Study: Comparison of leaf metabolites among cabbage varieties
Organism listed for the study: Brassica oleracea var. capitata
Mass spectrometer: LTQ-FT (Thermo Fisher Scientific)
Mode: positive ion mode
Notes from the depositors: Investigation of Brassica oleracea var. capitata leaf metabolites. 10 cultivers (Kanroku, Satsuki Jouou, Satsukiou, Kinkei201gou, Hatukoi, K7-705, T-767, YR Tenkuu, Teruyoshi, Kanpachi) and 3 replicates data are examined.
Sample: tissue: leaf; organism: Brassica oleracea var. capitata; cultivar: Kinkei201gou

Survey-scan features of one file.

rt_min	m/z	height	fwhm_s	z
8.19	159.113	2.2e4	8	-
8.19	308.000	1.2e4	16	-
8.22	906.930	1.5e4	49	-
8.26	376.029	5.0e4	136	-
8.26	438.980	1.9e4	25	-
8.26	310.113	1.5e4	11	-
8.26	379.967	8.7e3	44	-
8.29	207.159	9.5e3	16	-
8.32	236.184	3.2e4	148	-
8.32	376.042	2.6e4	339	-
8.32	1495.746	1.1e4	36	-
8.32	309.997	9.3e3	45	-
8.35	377.041	5.5e4	242	-
8.35	308.091	1.3e4	7	-
8.35	391.284	1.1e4	21	-
8.35	366.284	1.0e4	20	-
8.35	329.006	8.0e3	15	-
8.38	159.113	2.6e4	23	-
8.38	249.206	2.5e4	87	-
8.38	230.990	1.8e4	19	-
8.38	360.149	1.7e4	13	-
8.38	324.206	1.2e4	27	-
8.41	210.061	5.0e4	10	-
8.41	224.185	1.2e4	16	-
8.41	382.029	1.2e4	64	-
8.41	380.038	9.2e3	42	-
8.44	437.972	1.4e4	12	-
8.44	308.000	1.1e4	27	-
8.44	310.113	1.1e4	19	-
8.52	441.066	9.7e3	46	-
8.55	539.612	1.0e4	9	-
8.57	308.091	1.7e4	15	-
8.60	360.149	1.3e4	14	-
8.60	329.006	8.2e3	42	-
8.64	159.113	2.0e4	22	-
8.67	269.814	8.5e3	22	-
8.71	266.232	4.1e4	37	1
8.71	224.185	1.2e4	32	-
8.71	324.207	1.0e4	10	-
8.71	1104.703	9.2e3	12	-
8.74	539.617	8.9e3	13	-
8.77	381.035	1.7e4	40	-
8.80	230.990	9.1e3	42	-
8.86	380.037	9.0e3	74	-
8.86	539.608	8.3e3	12	-
8.94	539.625	1.0e4	54	-
8.94	198.185	8.4e3	10	-
8.97	308.091	2.4e4	25	-
8.97	1124.679	8.6e3	42	-
9.00	324.207	1.0e4	9	-
9.03	379.038	4.0e4	97	-
9.03	811.903	9.7e3	24	-
9.06	235.182	1.8e4	9	-
9.06	269.809	8.4e3	61	-
9.08	613.211	8.4e3	56	-
9.16	610.273	1.6e4	99	-
9.16	224.185	1.2e4	20	-
9.16	198.185	1.2e4	21	-
9.16	611.214	8.6e3	41	-
9.19	391.284	1.2e4	42	-
9.19	607.264	8.2e3	29	-
9.25	324.207	1.1e4	29	-
9.25	359.750	9.9e3	51	-
9.31	171.076	1.0e4	19	-
9.31	391.284	1.0e4	14	-
9.31	379.029	9.9e3	29	-
9.31	539.614	8.6e3	40	-
9.31	309.997	7.9e3	43	-
9.34	610.295	9.2e3	40	-
9.34	1104.704	8.5e3	12	-
9.41	610.210	1.3e4	97	-
9.41	207.159	8.5e3	26	-
9.44	469.353	2.8e4	58	-
9.44	540.946	2.3e4	69	-
9.47	753.065	7.6e3	32	-
9.51	236.184	2.1e4	17	-
9.51	391.284	1.0e4	32	-
9.51	359.751	9.4e3	57	-
9.51	539.628	8.7e3	43	-
9.54	198.185	1.1e4	19	-
9.57	266.232	3.4e4	155	-
9.57	381.035	1.6e4	26	-
9.62	612.208	2.2e4	52	-
9.68	469.353	2.9e4	12	1
9.68	1123.677	1.4e4	87	-
9.68	1146.753	1.3e4	86	1
9.68	324.207	1.0e4	24	-
9.71	1495.747	1.1e4	142	-
9.74	811.918	2.3e4	122	-
9.74	198.185	1.1e4	9	-
9.77	224.185	1.0e4	10	-
9.77	195.087	7.8e3	40	-
9.85	469.353	3.0e4	17	-
9.85	359.752	7.9e3	10	-
9.88	551.853	1.3e4	164	-
9.91	249.206	1.9e4	18	-
9.91	224.185	1.2e4	15	-
9.94	1119.647	7.8e3	95	-
10.03	1139.650	1.3e4	95	-
10.03	198.185	1.3e4	25	-
10.03	223.542	9.7e3	55	-
10.07	541.281	1.2e4	26	-
10.10	308.000	1.1e4	87	-
10.13	409.018	3.2e4	5	-
10.13	309.997	1.0e4	14	-
10.13	391.284	1.0e4	61	-
10.16	906.427	1.7e4	22	2
10.16	230.990	1.6e4	5	-
10.19	381.035	1.6e4	54	-
10.21	599.057	2.0e4	9	-
10.21	601.046	1.8e4	11	-
10.21	323.144	1.5e4	8	-
10.21	193.034	9.6e3	8	-
10.21	195.087	7.8e3	31	-
10.24	210.060	4.0e4	14	1
10.24	210.058	3.9e4	14	1
10.24	234.061	2.9e4	9	-
10.24	210.062	2.9e4	14	-
10.24	631.007	2.0e4	13	-
10.24	162.076	2.0e4	11	-
10.24	402.084	1.8e4	13	-
10.24	786.141	1.6e4	9	-
10.24	423.016	1.0e4	11	-
10.24	438.967	8.9e3	13	-
10.24	629.999	8.9e3	11	-
10.28	438.980	5.6e4	16	-
10.28	619.057	1.1e4	14	-
10.28	198.185	9.2e3	8	-
10.28	207.159	8.0e3	70	-
10.28	437.960	7.6e3	13	-
10.31	324.207	1.3e4	27	-
10.31	409.008	1.1e4	16	-
10.31	437.967	1.1e4	14	-
10.31	210.063	8.5e3	13	-
10.31	801.307	8.0e3	13	-
10.34	224.185	1.2e4	34	-
10.34	329.006	9.8e3	16	-
10.37	249.206	1.9e4	62	-
10.37	294.264	1.0e4	39	-
10.40	551.351	1.8e4	28	-
10.40	541.281	9.7e3	8	-
10.43	379.038	4.2e4	171	-
10.43	382.029	1.3e4	30	-
10.43	198.185	1.0e4	15	-
10.43	640.285	7.6e3	40	-
10.50	309.997	9.1e3	25	-
10.66	308.000	1.3e4	41	-
10.69	324.206	9.6e3	25	-
10.69	224.186	9.6e3	31	-
10.74	469.353	3.6e4	27	-
10.74	811.401	1.6e4	35	-
10.78	259.091	1.9e4	8	-
10.81	171.076	2.6e4	11	-
10.81	198.185	9.6e3	20	-
10.84	259.092	2.8e4	11	-
10.84	332.131	1.1e4	17	-
10.87	332.134	4.2e4	14	-
10.87	811.918	2.2e4	46	-
10.87	818.412	1.6e4	103	2
10.87	381.035	1.5e4	26	-
10.90	235.183	1.9e4	14	-
10.90	359.749	9.0e3	20	-
10.90	811.900	8.0e3	19	-
10.93	171.077	1.7e4	16	-
10.93	294.263	8.6e3	21	-
10.98	539.610	8.7e3	26	-
11.05	224.185	1.1e4	14	-
11.05	359.742	7.8e3	27	-
11.08	269.814	7.7e3	40	-
11.11	469.353	4.0e4	21	-
11.11	166.072	1.4e4	10	-
11.14	236.184	2.4e4	14	-
11.17	382.029	1.3e4	58	-
11.17	324.207	1.2e4	64	-
11.22	198.185	1.1e4	34	-
11.22	334.149	1.0e4	11	-
11.25	307.081	4.9e4	18	2
11.25	811.376	1.5e4	63	-
11.25	267.236	7.9e3	19	-
11.28	307.585	3.5e4	13	2
11.28	307.077	3.4e4	15	2
11.28	613.135	1.3e4	13	-
11.30	308.081	1.6e4	10	-
11.30	334.149	1.3e4	7	-
11.30	541.281	9.6e3	20	-
11.33	381.035	1.8e4	18	-
11.33	470.356	1.7e4	77	-
11.36	307.087	1.1e4	17	-
11.36	294.264	8.7e3	29	-
11.39	540.612	3.6e4	90	-
11.44	249.206	1.6e4	40	-
11.44	182.081	1.4e4	20	-
11.44	223.107	1.1e4	19	-
11.47	309.997	9.9e3	61	-
11.50	236.184	3.1e4	88	-
11.50	182.080	1.3e4	7	-
11.50	224.185	1.1e4	19	-
11.53	391.284	1.1e4	63	-
11.56	469.353	4.3e4	50	-
11.59	224.185	1.0e4	24	-
11.62	308.000	1.1e4	24	-
11.67	182.081	2.0e4	19	-
11.67	235.182	1.8e4	12	-
11.67	551.852	1.3e4	37	-
11.67	268.061	9.5e3	26	-
11.73	223.108	1.8e4	24	-
11.73	782.256	1.4e4	18	-
11.73	173.129	1.4e4	19	-
11.73	1140.653	1.0e4	16	-
11.76	173.126	2.2e4	17	-
11.76	380.300	1.9e4	11	-
11.76	132.102	1.4e4	10	-
11.79	1123.675	1.6e4	20	-
11.79	223.544	1.2e4	14	-
11.82	753.065	1.6e4	56	-
11.82	810.436	1.1e4	26	-
11.82	1118.644	8.8e3	92	-
11.85	540.946	2.8e4	16	-
11.85	380.038	9.4e3	21	-
11.90	381.035	1.5e4	32	-
11.90	1139.651	1.3e4	82	-
11.94	1146.753	1.5e4	24	1
11.97	610.210	1.4e4	98	-
12.00	328.125	2.8e4	7	-
12.00	811.918	2.7e4	75	-
12.00	382.029	1.4e4	14	-
12.03	319.149	1.7e4	16	-
12.09	263.137	6.0e4	14	-
12.09	1232.789	4.8e4	13	1
12.09	380.300	3.9e4	13	-
12.09	1495.759	2.6e4	19	-
12.09	132.101	2.4e4	15	-
12.09	223.539	2.2e4	11	-
12.09	381.035	1.7e4	30	-
12.09	1102.628	1.0e4	20	-
12.13	264.145	3.6e4	9	-
12.13	610.273	2.1e4	132	-
12.13	173.130	1.3e4	16	-
12.16	319.149	5.3e4	11	-
12.16	379.035	1.0e4	24	-
12.19	810.398	5.4e4	44	-
12.19	376.029	5.0e4	245	-
12.19	282.137	3.2e4	8	-
12.19	380.022	1.6e4	37	-
12.21	377.041	4.9e4	26	-
12.21	223.107	3.3e4	10	-
12.21	297.039	2.7e4	8	-
12.21	369.125	1.6e4	6	-
12.24	313.119	5.8e4	8	-
12.24	313.115	3.6e4	8	-
12.24	332.116	2.5e4	5	-
12.30	268.099	2.7e4	6	-
12.30	266.232	2.2e4	11	-
12.32	268.102	4.8e4	9	-
12.37	236.184	3.3e4	15	-
12.37	266.232	2.9e4	16	-
12.40	224.185	1.2e4	27	-
12.49	380.300	3.5e4	7	-
12.49	132.102	3.0e4	7	-
12.49	164.074	1.5e4	9	-
12.49	338.253	1.4e4	12	-
12.49	1102.620	8.3e3	48	-
12.52	609.270	5.3e4	564	-
12.52	609.233	1.1e4	18	-
12.55	818.913	2.0e4	17	-
12.55	811.401	1.9e4	63	2
12.55	811.376	1.9e4	93	-
12.55	755.062	1.8e4	21	-
12.55	379.028	8.3e3	21	-
12.60	1119.688	1.1e4	16	-
12.66	236.183	2.8e4	8	-
12.69	612.208	3.6e4	25	-
12.69	610.211	2.0e4	91	-
12.72	810.938	1.1e4	138	-
12.75	610.305	8.3e3	85	-
12.83	323.066	3.5e4	10	-
12.83	249.206	1.7e4	36	-
12.83	539.617	9.1e3	53	-
12.86	551.351	1.8e4	16	-
12.89	206.102	5.5e4	12	-
12.89	342.139	3.0e4	12	-
12.89	376.042	2.9e4	98	-
12.89	206.099	1.3e4	8	-
12.89	224.185	1.1e4	8	-
12.89	224.012	8.2e3	85	-
12.89	206.101	7.6e3	10	-
12.92	796.271	1.2e4	10	-
12.92	359.748	1.0e4	47	-
12.95	236.184	3.7e4	25	-
12.95	470.357	2.4e4	25	-
12.95	198.185	1.2e4	42	-
12.95	539.628	1.0e4	45	-
12.95	380.036	1.0e4	46	-
12.98	798.287	4.0e4	9	-
12.98	781.260	3.3e4	12	-
13.02	268.061	1.5e4	27	-
13.02	324.207	1.2e4	16	-
13.06	377.041	5.1e4	43	-
13.06	381.035	1.8e4	22	-
13.10	269.811	8.4e3	43	-
13.13	540.612	4.5e4	123	3
13.13	379.038	3.9e4	15	-
13.13	391.284	1.1e4	29	-
13.20	812.418	9.7e3	38	-
13.20	173.128	9.5e3	29	-
13.23	551.351	2.3e4	82	-
13.23	224.185	1.3e4	15	-
13.23	269.808	7.9e3	15	-
13.28	519.181	3.3e4	11	-
13.28	324.207	8.8e3	15	-
13.28	612.289	7.5e3	60	-
13.32	1146.753	2.4e4	113	-
13.32	381.035	1.6e4	17	-
13.38	469.339	7.9e3	77	-
13.38	215.849	7.6e3	24	-
13.42	249.206	2.0e4	39	-
13.42	274.006	1.2e4	40	-
13.45	1147.756	1.7e4	117	-
13.45	391.284	1.0e4	25	-
13.45	308.000	8.9e3	20	-
13.45	308.269	8.0e3	51	-
13.50	469.353	5.6e4	68	1
13.50	268.061	1.5e4	29	-
13.50	382.029	1.3e4	45	-
13.54	611.287	3.2e4	286	-
13.54	495.114	8.6e3	26	-
13.54	834.909	7.7e3	16	-
13.57	236.184	3.7e4	40	-
13.57	508.148	1.6e4	14	-
13.61	377.041	5.1e4	35	-
13.61	324.207	1.0e4	18	-
13.61	286.140	8.9e3	10	-
13.64	541.281	1.4e4	75	-
13.64	198.185	1.0e4	20	-
13.68	249.206	1.6e4	13	-
13.73	360.132	3.8e4	15	-
13.73	308.000	9.8e3	15	-
13.76	381.035	1.8e4	15	-
13.76	1140.653	1.0e4	58	-
13.79	294.263	9.5e3	13	-
13.79	613.211	8.8e3	15	-
13.79	320.134	8.6e3	26	-
13.82	469.353	4.7e4	38	-
13.82	328.159	3.8e4	10	-
13.82	382.029	1.1e4	8	-
13.86	539.613	8.4e3	14	-
13.89	556.123	1.6e4	15	-
13.89	247.129	1.3e4	11	-
13.89	224.185	1.3e4	27	-
13.89	391.284	1.2e4	65	-
13.89	1148.759	8.2e3	34	-
13.94	607.264	9.5e3	45	-
13.98	324.207	1.1e4	53	-
13.98	269.814	8.5e3	34	-
13.98	359.743	7.6e3	39	-
14.01	226.070	1.0e4	6	-
14.05	610.295	8.5e3	19	-
14.08	198.185	1.4e4	29	-
14.12	267.097	3.3e4	11	-
14.12	249.206	1.7e4	38	-
14.12	381.035	1.4e4	23	-
14.17	226.071	2.0e4	11	-
14.20	320.133	2.1e4	9	-
14.20	1118.644	1.0e4	107	-
14.20	294.264	1.0e4	25	-
14.27	379.038	4.8e4	92	1
14.27	337.160	2.2e4	10	-
14.31	365.191	1.5e4	14	-
14.31	539.626	1.2e4	41	-
14.31	195.087	9.1e3	33	-
14.40	337.160	2.8e4	14	-
14.40	249.206	1.7e4	18	-
14.43	198.185	1.1e4	13	-
14.43	834.407	8.8e3	9	-
14.47	224.185	1.5e4	37	-
14.47	191.121	1.5e4	8	-
14.50	266.232	3.9e4	117	-
14.50	551.853	1.2e4	99	-
14.53	482.089	3.7e4	13	-
14.53	385.106	2.7e4	16	-
14.53	380.236	1.3e4	15	-
14.53	376.046	1.0e4	43	-
14.57	236.184	4.2e4	39	-
14.57	163.090	2.4e4	8	-
14.57	191.121	2.1e4	8	-
14.57	249.206	1.5e4	10	-
14.57	208.115	1.5e4	16	-
14.57	223.537	8.3e3	42	-
14.61	1139.650	2.1e4	18	-
14.64	311.140	4.6e4	10	-
14.64	311.136	2.9e4	8	-
14.64	811.902	1.0e4	28	-
14.64	609.235	1.0e4	25	-
14.67	266.232	3.6e4	7	-
14.67	223.539	1.5e4	34	-
14.67	1102.622	9.1e3	107	-
14.70	1266.771	4.9e4	10	1
14.70	207.115	2.8e4	10	-
14.70	610.260	2.3e4	246	-
14.70	1495.775	2.1e4	24	-
